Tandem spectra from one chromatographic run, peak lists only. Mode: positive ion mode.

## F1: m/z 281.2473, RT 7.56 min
# m/z|rel. int.
264.2403|469
263.2321|883
225.1837|614
213.1904|503
199.2330|476
197.1871|435
185.1470|435
177.1634|421
155.1014|441
130.9583|414
129.0905|497
125.0969|441
123.1149|510
121.1034|469
111.1177|483
109.0990|662
107.0855|455
99.0810|427
97.1014|1000
95.0860|848
93.0801|421
83.0869|786

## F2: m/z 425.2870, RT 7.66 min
# m/z|rel. int.
425.2845|1000
423.3393|67
408.3277|110
393.3011|75
376.7820|88
354.2693|108
347.1735|92
324.3356|147
322.3428|79
312.8485|100
309.2199|114
307.1957|83
257.3045|75
233.2181|79
219.2148|94
219.0412|86
149.9922|67
149.0253|65
121.0262|108
117.0894|114
113.1331|159
109.0974|94

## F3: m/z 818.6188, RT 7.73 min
# m/z|rel. int.
818.6153|1000
806.7225|87
803.6163|84
802.6033|185
785.4704|84
678.7801|93
594.4016|84
373.2024|106
351.2083|92
338.9631|100
337.3217|93
311.2872|164
299.2919|101
223.1591|89
211.2428|119
188.1048|96
187.1409|116
179.1139|98
175.0927|106
133.0858|208
89.0613|242
87.0460|100

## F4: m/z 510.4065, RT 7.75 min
# m/z|rel. int.
494.3960|1000
493.4042|500
466.3802|475
457.3572|500
456.3077|542
441.6954|500
423.9250|483
319.2899|600
307.2593|467
302.2822|683
289.1693|450
281.2097|492
254.1291|525
209.1265|492
198.9641|583
191.1434|492
150.0727|442
147.9809|450
133.0871|750
125.0994|600
109.0996|475
89.0583|792

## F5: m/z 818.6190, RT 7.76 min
# m/z|rel. int.
818.6202|1000
815.5262|85
801.5922|85
735.4910|97
625.5116|84
572.2540|84
473.2009|95
359.2713|82
353.2116|85
347.2665|84
325.0042|92
315.1880|106
188.1021|85
177.1088|188
167.1076|98
162.1290|88
158.0468|94
155.0967|86
133.0885|223
131.0678|88
117.0930|98
89.0596|103

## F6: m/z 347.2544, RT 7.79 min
# m/z|rel. int.
347.2594|1000
345.2282|137
332.3018|92
331.2191|134
330.8213|190
308.8008|190
295.2825|197
288.8446|77
278.9040|211
271.0552|180
239.2373|141
178.1414|180
138.1291|222
123.1106|32
121.1094|260
114.9760|278

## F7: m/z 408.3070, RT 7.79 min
# m/z|rel. int.
362.3297|133
362.3000|162
267.1721|140
266.1730|133
253.2001|137
253.1667|117
251.1765|148
250.1777|1000
236.1625|208
222.1765|123
221.1701|400
220.1669|242
207.0215|129
189.0083|121
180.0995|127
138.0543|117
137.0774|142
136.0768|150
122.0571|123
115.8966|156
94.0274|158
81.0205|196

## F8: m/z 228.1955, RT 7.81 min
# m/z|rel. int.
211.1666|1000
193.1634|329
181.9476|318
179.8887|271
175.1434|706
174.1337|247
153.0903|229
149.1267|241
149.0612|194
147.1162|364
136.9261|65
133.0941|370
129.0926|376
126.9292|265
123.1181|388
121.1006|147
111.0831|412
109.1051|276
95.0848|876
90.9777|282
79.0571|312

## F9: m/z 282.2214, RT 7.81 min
# m/z|rel. int.
282.2194|1000
273.2622|125
264.2159|139
263.2344|161
261.8976|147
216.9426|50
211.1290|161
192.9835|100
189.0519|158
165.0912|100
125.1304|156

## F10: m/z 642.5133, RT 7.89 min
# m/z|rel. int.
642.5057|1000
639.4472|330
627.5217|260
625.5273|260
625.4915|595
625.4318|260
584.5504|276
439.1502|281
431.5266|357
391.3051|276
380.2438|286
356.0042|286
316.1628|249
300.8218|319
294.1734|270
285.2408|346
177.1101|313
161.1180|254
140.0634|297
133.0873|313
111.1208|319
89.0568|276

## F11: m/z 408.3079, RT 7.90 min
# m/z|rel. int.
390.2752|214
328.1832|298
277.1801|240
266.1789|256
253.1631|235
252.1867|231
250.1807|1000
248.1651|219
236.1599|412
223.1172|223
221.2090|286
216.9250|227
192.1328|214
178.1207|428
152.0676|269
150.0867|231
137.0121|265
133.0826|235
108.0459|391
107.9687|403
94.0301|231
81.0182|219

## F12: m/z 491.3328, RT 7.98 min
# m/z|rel. int.
491.3362|1000
489.3449|516
486.1136|521
473.3649|316
438.3381|326
431.3531|321
401.7953|305
397.3336|268
377.2183|268
335.1052|368
305.2408|258
291.0855|290
289.1149|263
285.2542|274
225.1828|253
210.1164|247
195.0742|332
189.0109|247
181.0799|263
146.0981|268
140.0657|258
133.0850|274

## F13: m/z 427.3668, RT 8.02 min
# m/z|rel. int.
427.3683|1000
384.3606|303
367.4332|289
367.3336|503
353.4356|259
248.2373|231
243.2543|231
229.2010|367
214.1758|265
177.1609|245
175.1780|282
153.1010|612
150.1371|221
135.1196|231
125.0563|245
110.8946|238
110.0991|473
109.1019|245
98.0953|337
95.0884|272
83.0859|221
81.0724|432

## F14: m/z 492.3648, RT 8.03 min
# m/z|rel. int.
492.3590|1000
489.8860|477
475.8595|431
458.3777|395
456.3710|780
427.3164|413
409.2976|504
400.7003|477
375.2749|395
318.2020|688
297.9187|449
285.2597|404
239.2346|642
221.2298|468
209.1177|504
199.0873|431
191.1735|504
138.1337|596
133.0850|395
132.9887|542
129.0545|596
93.0764|697

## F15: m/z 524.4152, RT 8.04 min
# m/z|rel. int.
522.2729|577
521.3593|929
507.4240|894
503.9908|588
491.3694|741
479.5783|612
479.3947|1000
455.1992|729
428.3892|718
407.2807|694
315.2294|588
283.1727|624
275.2208|683
241.1817|647
241.1287|741
227.1618|565
225.1170|694
213.2166|671
178.1093|612
147.0992|729
144.0818|694
128.0851|624

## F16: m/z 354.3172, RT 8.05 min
# m/z|rel. int.
354.3192|558
350.3401|243
343.8035|214
339.3286|267
331.2997|1000
313.2797|281
308.8563|214
291.2549|194
275.2868|291
270.0837|267
253.2864|204
221.0168|272
197.1508|209
184.8902|277
170.0135|180
145.0187|238
139.1167|214
127.0702|286
124.0940|384
123.1237|320
113.0802|257
101.0551|194

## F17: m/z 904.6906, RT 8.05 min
# m/z|rel. int.
904.6885|1000
887.6527|272
864.3184|287
820.5114|252
641.4614|243
639.9820|322
577.0423|262
537.0180|322
509.3111|307
502.5146|243
471.3079|257
465.3135|267
379.2090|267
367.1890|292
235.1376|371
227.1918|238
201.1090|287
191.2145|302
173.1508|485
121.0983|317
115.1115|510
99.0949|282

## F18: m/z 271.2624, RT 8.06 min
# m/z|rel. int.
263.1697|899
233.0328|354
212.1352|545
195.1323|456
191.1870|393
189.9959|418
167.1767|924
153.1271|405
150.1333|608
145.1264|696
124.0895|772
121.1005|595
119.8633|76
115.1059|785
101.0597|1000
95.0855|709
84.0854|545
83.0496|443

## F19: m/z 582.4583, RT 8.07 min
# m/z|rel. int.
582.4529|1000
579.3970|219
568.4901|312
559.2076|215
522.3455|268
474.2038|246
435.3616|232
345.2979|246
344.2717|263
307.1502|219
267.2098|241
250.2582|224
226.9550|268
225.9947|263
220.1044|246
219.1293|254
197.2234|232
184.8874|426
123.0884|298
109.0994|298
88.0447|259
87.0435|259

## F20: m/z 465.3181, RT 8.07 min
# m/z|rel. int.
465.3160|1000
463.3199|271
463.2419|192
447.3948|236
433.3367|256
421.9944|301
407.3505|330
385.7014|310
314.2811|315
313.2775|251
303.2570|246
297.2854|305
281.2391|202
279.2290|241
214.1523|468
211.0768|271
203.1779|236
183.2153|246
163.1453|222
153.0533|305
141.0672|251
117.0946|241

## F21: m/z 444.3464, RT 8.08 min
# m/z|rel. int.
444.3449|1000
433.9370|106
429.3526|75
427.3700|73
415.3319|85
414.3332|106
332.3014|74
327.2330|76
315.2263|92
295.1729|78
237.2579|85
217.1241|82
201.1795|78
196.1343|123
191.1073|79
158.1041|78
121.1027|83
110.0963|85
107.0850|86
93.0725|76
91.0602|74
90.9729|81

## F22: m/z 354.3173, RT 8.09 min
# m/z|rel. int.
354.3218|512
350.3290|344
349.3076|752
339.2883|192
332.3014|464
331.3052|1000
314.2915|320
313.2950|472
303.2675|376
293.8799|112
286.8308|496
273.2587|368
257.2215|384
254.8930|480
253.2421|608
229.0985|336
216.9279|352
211.1837|176
125.1303|456
120.9628|352
117.0765|528
97.1004|360

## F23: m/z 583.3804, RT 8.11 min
# m/z|rel. int.
583.3792|1000
580.4143|366
565.4481|351
563.4423|304
560.1440|262
540.4513|345
538.7935|298
506.7485|345
451.3438|246
449.3273|257
432.3155|251
379.2906|251
343.3137|241
329.2682|272
312.2722|445
295.1868|356
280.2567|251
247.0235|288
220.1784|325
211.0452|335
176.0988|298
166.8917|257

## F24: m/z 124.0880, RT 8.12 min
# m/z|rel. int.
124.0869|1000
123.9745|333

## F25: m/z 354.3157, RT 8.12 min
# m/z|rel. int.
351.3308|792
333.2881|779
332.3063|649
331.2979|1000
318.9150|688
313.2946|624
293.2499|598
288.9459|442
284.8212|533
271.2548|467
269.9532|325
217.1184|884
216.9192|338
213.1471|649
213.0891|662
203.1356|871
135.1189|714
127.0927|442
99.0613|182
82.9428|649
79.0235|559
77.0061|1000

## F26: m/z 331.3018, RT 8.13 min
# m/z|rel. int.
331.3021|1000
329.1852|173
315.2865|228
308.9124|317
295.0862|243
269.2285|173
265.8696|243
242.8730|188
241.0331|203
222.1354|168
193.1879|302
183.1751|238
165.0911|213
162.9068|193
149.0620|569
133.9946|243
125.0792|188
121.0612|233
117.0722|218
113.0782|198
111.0768|248
109.1036|223

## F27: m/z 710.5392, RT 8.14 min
# m/z|rel. int.
708.4818|701
675.4220|624
637.0538|676
633.0310|766
613.5024|610
609.0396|753
605.5809|662
577.4534|844
522.3868|637
485.2854|610
474.3557|779
425.3050|1000
395.1602|610
371.1616|662
349.2695|779
343.2105|857
284.8144|740
253.2201|831
239.2402|597
215.1295|935
191.0717|714
97.0985|701

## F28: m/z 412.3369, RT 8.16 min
# m/z|rel. int.
397.3762|166
395.3653|226
395.3137|658
379.3524|198
378.2999|245
351.2971|193
246.1867|163
235.2474|177
233.1968|204
229.1888|207
185.1228|160
147.1161|163
142.0989|179
141.0933|1000
136.1177|152
125.1414|223
125.0570|168
123.0792|606
113.0950|179
111.0788|179
99.0850|179
97.0662|226

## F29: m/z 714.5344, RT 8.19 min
# m/z|rel. int.
714.5316|1000
661.8459|455
653.4699|438
617.4567|446
514.5782|463
479.2127|463
446.8022|719
422.2477|504
385.2370|446
354.2467|463
349.3325|430
315.3040|488
311.3102|512
287.1979|463
233.9016|645
195.0407|421
183.0943|562
178.1173|446
177.1169|818
133.0854|545
117.0937|438
97.1024|645

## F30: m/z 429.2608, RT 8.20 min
# m/z|rel. int.
429.2602|1000
427.3531|108
426.7821|103
413.3331|64
403.7580|75
402.3891|56
371.7708|112
371.2918|37
342.2867|122
335.3016|43
324.3268|95
317.9607|85
313.2988|43
301.2837|95
300.8008|101
296.1164|70
295.2345|97
228.8789|120
228.1877|64
227.9596|85
175.1451|120
112.1205|124

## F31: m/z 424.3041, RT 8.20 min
# m/z|rel. int.
422.3500|243
401.2414|303
384.1415|243
379.3331|243
310.8300|330
287.2384|351
257.2184|341
242.2197|303
241.2159|1000
230.1649|427
218.9117|292
184.8903|260
162.0554|249
157.0984|238
150.0670|303
149.0594|833
135.0899|243
132.9886|362
123.1194|238
109.1036|276
105.0309|362
102.0293|335

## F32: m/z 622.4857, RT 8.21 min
# m/z|rel. int.
622.4918|1000
601.4930|442
591.4238|542
540.0075|574
535.3564|395
494.4458|395
396.2951|481
391.2342|457
369.2453|527
347.1994|388
332.2544|450
261.1228|395
239.1633|395
215.1283|706
199.1277|542
197.1208|597
165.0911|411
162.1060|659
139.1519|504
133.0855|504
131.0722|504
119.0855|604

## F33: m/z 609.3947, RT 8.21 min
# m/z|rel. int.
609.3989|1000
605.0623|269
604.7445|301
603.0786|251
602.0978|309
578.3804|292
549.4283|242
541.2139|251
517.3354|292
494.8172|287
365.2110|242
343.7778|273
334.2831|332
301.2043|282
287.1946|251
265.1051|238
190.1193|278
175.0767|256
124.0807|256
117.0701|278
108.0926|404
89.0549|273

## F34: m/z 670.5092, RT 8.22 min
# m/z|rel. int.
670.5053|1000
668.5477|258
637.4202|269
624.7208|253
533.1373|247
480.3801|242
429.1675|379
415.3039|308
405.3176|319
399.2530|258
385.2326|264
378.8069|313
296.0994|247
263.1829|379
261.2161|313
251.1335|247
242.1455|258
218.1889|330
205.1551|286
177.1123|324
157.0885|302
155.1808|308

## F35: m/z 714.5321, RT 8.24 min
# m/z|rel. int.
714.5215|1000
712.5521|321
712.4958|366
711.9865|418
711.4456|388
697.4897|366
695.5957|381
661.5192|500
624.8997|366
621.3764|313
599.2916|403
539.4581|343
436.9324|328
416.2889|410
377.2337|351
311.3105|381
293.1717|343
211.2446|403
115.0847|463
111.0454|575
104.0716|425
97.0770|396

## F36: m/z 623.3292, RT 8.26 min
# m/z|rel. int.
623.3307|1000
621.4444|734
620.4155|278
603.4012|325
411.3392|331
352.8976|290
330.1743|284
329.1671|296
325.1294|408
317.1567|290
309.1117|290
283.1696|337
227.2369|290
205.1209|320
199.0340|456
187.1135|331
177.1133|373
173.0808|349
161.1034|367
155.1065|278
111.1187|408
101.0578|308

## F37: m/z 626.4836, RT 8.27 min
# m/z|rel. int.
626.4854|1000
624.3379|713
582.9413|325
572.8768|414
492.9974|363
435.3135|312
315.2902|369
242.1580|344
221.1678|446
218.9237|312
211.2446|350
197.2265|312
194.9938|325
183.1053|325
166.1299|548
141.1713|465
137.1356|363
135.0415|401
133.1002|458
133.0847|516
111.0873|503
97.1005|376

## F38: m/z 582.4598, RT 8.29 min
# m/z|rel. int.
582.4584|1000
579.6486|124
579.3959|129
566.4241|126
538.4569|142
538.0695|121
454.1612|108
419.3000|147
377.2184|121
356.1880|124
317.2949|113
271.2025|134
269.0070|147
251.1966|129
247.2361|152
238.2544|113
205.1096|121
177.1610|175
177.1160|137
161.0802|137
133.0845|119
111.1203|160

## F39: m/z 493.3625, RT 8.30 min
# m/z|rel. int.
484.3433|833
476.3107|492
472.8764|533
381.7804|500
371.2385|500
359.7725|508
335.2145|517
317.6951|633
266.1746|500
251.0422|492
233.1690|592
232.1993|600
217.1097|542
214.1642|533
208.8849|517
185.1311|600
175.1637|508
173.1539|1000
117.0855|542
115.1091|933
90.9768|558
81.0312|550

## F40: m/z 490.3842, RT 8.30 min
# m/z|rel. int.
484.8611|415
406.7839|454
395.9789|469
353.9666|400
341.2396|400
331.2076|423
330.2430|508
319.2455|539
314.2639|461
309.8287|577
284.8146|477
269.7215|500
261.2130|438
255.2616|423
254.2621|523
243.1803|546
173.1524|708
133.0896|516
117.0938|908
116.1171|639
115.1110|1000
94.0513|577

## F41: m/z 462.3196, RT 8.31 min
# m/z|rel. int.
460.4401|255
460.3889|277
447.4753|433
445.3698|418
437.2443|298
425.3545|262
420.2939|518
401.2856|390
395.2474|319
383.2968|454
364.1901|319
279.2275|780
272.2446|305
268.9679|248
219.9544|340
213.1704|525
206.9386|305
180.0782|354
175.0216|362
149.0559|1000
111.0789|291
90.9768|362

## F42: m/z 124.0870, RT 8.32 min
# m/z|rel. int.
124.0870|1000
90.0709|204

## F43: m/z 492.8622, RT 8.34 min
# m/z|rel. int.
449.3867|496
400.3181|530
359.2558|564
329.2573|547
307.2654|513
307.2410|598
259.1509|453
255.2333|726
243.1734|778
231.1961|521
226.9478|453
214.1550|667
201.1119|504
185.1389|547
173.1551|650
157.0859|581
136.0899|496
117.0593|539
115.1117|1000
112.9260|461
99.0772|556
95.0875|487

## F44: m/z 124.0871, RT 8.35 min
# m/z|rel. int.
124.0871|1000
107.9521|107

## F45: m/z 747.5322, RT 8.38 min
# m/z|rel. int.
747.5226|1000
740.0282|525
727.4578|426
630.4578|584
505.3219|416
495.3614|555
477.7693|644
464.6897|436
413.1230|456
367.3416|446
332.2292|475
309.2689|525
294.1391|416
287.1543|535
261.9491|624
223.0935|594
203.1667|555
177.1145|614
175.1109|515
144.0818|762
111.0705|624
109.1057|515

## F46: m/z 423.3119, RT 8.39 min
# m/z|rel. int.
421.2889|882
405.3508|618
384.9956|735
380.3911|794
353.2339|735
339.2704|1000
323.2371|647
301.7880|647
284.2144|633
283.0995|721
250.8848|574
236.0594|662
217.2005|882
216.9223|706
201.0895|780
197.1148|927
177.1107|603
141.0863|618
133.0896|618
116.9841|956
109.1058|692
95.0866|838

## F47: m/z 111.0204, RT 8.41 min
# m/z|rel. int.
108.9355|579
98.0254|1000
97.0065|816
92.9518|276

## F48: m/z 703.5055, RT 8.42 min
# m/z|rel. int.
703.5010|1000
699.4628|254
695.4858|274
694.9896|473
437.3398|269
386.2135|333
361.7169|373
339.1605|259
245.8408|259
231.1645|269
221.1365|403
214.8950|323
173.1541|274
166.0940|378
161.1155|363
140.0680|259
133.0988|518
117.0916|338
113.1395|279
102.0997|279
89.0624|318
87.0441|348

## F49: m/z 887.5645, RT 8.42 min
# m/z|rel. int.
811.0528|82
803.5574|89
727.1096|74
659.4553|84
613.3993|76
599.4621|108
557.3718|87
479.3481|77
461.3832|76
457.2709|89
456.2821|463
455.2760|1000
443.2799|105
401.9987|74
352.9014|74
332.2691|76
329.2378|76
318.7945|73
297.2191|73
280.3234|86
213.1240|113
197.0617|76

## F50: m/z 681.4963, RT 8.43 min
# m/z|rel. int.
679.4163|492
678.4638|517
673.9939|552
672.9856|1000
590.3365|552
511.2558|492
455.2884|534
419.2224|577
358.2278|492
333.1936|483
317.7020|465
247.1609|474
215.1277|612
210.0903|577
195.0852|500
177.1106|474
173.1592|500
142.0915|517
135.1015|492
133.0872|914
124.0830|569
89.0568|543

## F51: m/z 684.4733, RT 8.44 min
# m/z|rel. int.
682.0000|729
681.4888|1000
680.6760|488
614.0982|376
492.3263|426
443.2629|364
340.2265|395
329.1779|383
303.1292|395
293.1784|407
291.2109|383
249.1212|401
242.9721|383
201.0386|395
195.1741|432
177.1219|383
141.1665|389
135.0807|376
133.0861|722
102.0635|407
100.1187|370
89.0605|704

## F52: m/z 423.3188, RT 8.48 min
# m/z|rel. int.
423.3239|1000
418.2476|156
407.3655|160
402.2361|227
389.2943|153
377.3614|169
359.2260|160
359.1996|153
341.1998|160
322.3182|212
307.1472|181
255.2376|178
244.1420|147
231.0618|169
199.0061|150
191.0197|169
189.0165|144
158.9954|153
152.1596|227
150.0240|163
141.0934|187
139.9928|172

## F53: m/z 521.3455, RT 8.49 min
# m/z|rel. int.
521.3462|1000
513.3710|130
511.4046|137
460.0094|148
381.3244|396
349.2624|139
348.2971|139
333.1867|168
329.2395|148
311.2937|181
301.7259|153
299.2413|155
233.1713|237
216.9252|128
214.1518|465
185.1365|166
174.1574|177
173.1534|779
117.0908|206
115.1113|299
107.0906|153
81.0313|203

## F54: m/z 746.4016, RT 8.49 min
# m/z|rel. int.
746.4008|714
743.4970|626
737.8889|561
551.3434|670
511.2113|571
439.6503|593
438.8878|714
388.3653|725
366.2454|835
353.9330|604
337.2032|659
313.1794|571
295.1494|681
289.2773|714
277.0645|549
251.1317|561
242.8453|802
239.1482|561
218.1479|593
134.0914|604
133.0843|1000
115.0741|626

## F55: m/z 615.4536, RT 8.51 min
# m/z|rel. int.
615.4531|727
607.5590|273
606.9369|1000
606.8995|366
591.2644|398
483.8021|338
480.8028|468
436.7786|333
413.2796|255
333.7709|273
319.2986|301
317.6950|324
276.8691|264
246.1182|255
221.1381|319
192.1091|278
181.0932|319
171.1196|264
135.0899|338
133.0862|551
115.0740|306
102.0655|282

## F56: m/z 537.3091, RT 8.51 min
# m/z|rel. int.
537.3095|1000
535.4624|224
535.3550|251
525.4264|197
501.3882|202
470.3894|229
467.3074|251
450.3350|215
424.7886|273
407.2088|251
345.7786|251
315.2018|251
309.2724|179
275.2342|202
255.2328|188
249.1118|179
219.1589|215
185.8864|179
184.8903|247
163.0744|247
149.0927|287
114.0166|242

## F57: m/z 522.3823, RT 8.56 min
# m/z|rel. int.
482.3864|358
455.3437|384
421.0847|311
347.2690|363
330.7597|326
301.2217|337
299.2411|358
249.1966|316
244.1760|384
243.1807|989
243.1488|316
232.2083|321
232.1841|395
214.1564|432
190.1688|305
185.1355|1000
175.1340|432
173.1531|684
143.1169|321
115.1114|610
101.0973|300
97.1024|353

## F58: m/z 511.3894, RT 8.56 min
# m/z|rel. int.
509.3866|1000
509.3343|428
477.3654|548
449.2135|428
426.7987|421
338.8017|444
329.3079|421
298.7427|421
282.2905|428
269.2123|413
253.1664|508
233.1754|413
231.2067|532
217.1447|532
173.1518|889
161.1154|413
136.9633|460
118.0962|508
117.1025|635
116.1106|389
115.1109|722
115.0762|619

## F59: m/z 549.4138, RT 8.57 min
# m/z|rel. int.
547.3896|354
543.8845|312
543.3774|445
541.8981|270
541.4033|1000
540.9017|585
533.4818|240
528.0025|293
423.7733|262
415.7538|243
415.2554|240
414.7751|388
407.2530|278
380.7827|251
373.2098|247
298.2001|308
265.1668|266
254.1574|293
215.1486|270
177.1096|673
133.0831|570
83.0841|327

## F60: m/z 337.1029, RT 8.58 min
# m/z|rel. int.
337.1039|1000
321.3658|534
319.2880|773
316.1414|580
313.9045|489
310.3152|568
153.1456|591
134.0945|636
109.1036|625
97.0986|386

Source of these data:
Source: Homo sapiens
Acquired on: maXis
Study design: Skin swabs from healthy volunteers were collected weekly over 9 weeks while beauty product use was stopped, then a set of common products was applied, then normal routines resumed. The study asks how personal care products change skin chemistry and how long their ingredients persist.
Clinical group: healthy
Treatment: common beauty products applied
Method: C18 positive ESI, maXis Q-TOF
Material: skin swab, Face
Time: week 6.5
Title: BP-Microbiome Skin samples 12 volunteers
